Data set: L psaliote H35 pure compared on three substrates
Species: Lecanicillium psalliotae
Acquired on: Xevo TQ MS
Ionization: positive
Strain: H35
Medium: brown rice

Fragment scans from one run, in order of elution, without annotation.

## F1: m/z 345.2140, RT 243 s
(230.1809 121)
(231.1802 136)
(271.2168 1000)
(272.2209 183)
(274.1612 110)
(313.2230 143)
(321.0781 94)
(327.0787 116)
(327.1915 76)
(329.2056 87)

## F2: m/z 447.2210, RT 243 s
(120.0809 250)
(190.1231 182)
(194.1172 179)
(208.1339 1000)
(226.1444 216)
(309.1921 174)
(337.1891 274)
(401.2446 279)
(411.2282 409)
(429.2364 544)

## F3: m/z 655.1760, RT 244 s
(262.1063 67)
(509.0529 1000)
(510.0557 338)
(511.0540 149)
(527.0615 97)
(622.1384 466)
(623.1439 259)
(624.1476 82)
(625.1959 87)
(655.1726 334)

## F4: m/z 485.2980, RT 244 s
(116.1067 899)
(250.1065 378)
(300.0854 248)
(326.1403 410)
(328.0761 234)
(373.1317 214)
(374.1209 1000)
(413.1678 522)
(434.1360 215)
(468.2566 285)

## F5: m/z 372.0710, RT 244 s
(231.1839 422)
(244.1948 636)
(245.2012 222)
(271.2166 640)
(290.0645 219)
(300.1821 580)
(318.0607 1000)
(319.0620 278)
(346.1322 274)
(367.0826 281)

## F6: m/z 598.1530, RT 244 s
(86.0958 952)
(154.0855 1000)
(170.0814 664)
(185.1650 542)
(213.1622 586)
(351.0852 794)
(395.0816 683)
(484.1925 860)
(569.1758 556)
(580.2615 797)

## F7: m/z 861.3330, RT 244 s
(135.0447 387)
(154.0874 457)
(288.1214 431)
(505.1476 298)
(506.1534 396)
(671.1984 313)
(685.2071 1000)
(691.2206 296)
(703.2144 465)
(843.2992 660)

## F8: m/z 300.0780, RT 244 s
(135.0471 258)
(148.0540 359)
(239.1595 237)
(241.1694 305)
(257.1669 198)
(267.1494 407)
(271.0587 309)
(281.0825 304)
(285.1013 187)
(285.1586 1000)

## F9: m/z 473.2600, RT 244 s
(154.0851 155)
(202.1443 238)
(300.1230 1000)
(301.1060 183)
(301.1302 194)
(362.1219 160)
(397.0548 172)
(455.2853 180)
(456.2748 205)
(457.2853 208)

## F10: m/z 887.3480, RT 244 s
(109.0623 483)
(154.0855 791)
(180.0625 559)
(262.1067 613)
(288.1248 1000)
(289.1251 332)
(664.1738 350)
(700.2023 685)
(851.3008 334)
(870.2936 339)

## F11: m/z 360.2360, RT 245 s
(266.2466 194)
(278.2471 481)
(280.2627 150)
(296.2589 1000)
(297.2607 212)
(314.2687 712)
(315.2731 169)
(324.2527 168)
(342.2631 763)
(343.2658 190)

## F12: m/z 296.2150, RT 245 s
(113.0961 39)
(240.1229 38)
(254.1744 40)
(268.2530 71)
(268.2689 126)
(271.0539 59)
(278.2482 1000)
(279.2419 85)
(279.2537 159)
(280.2603 132)
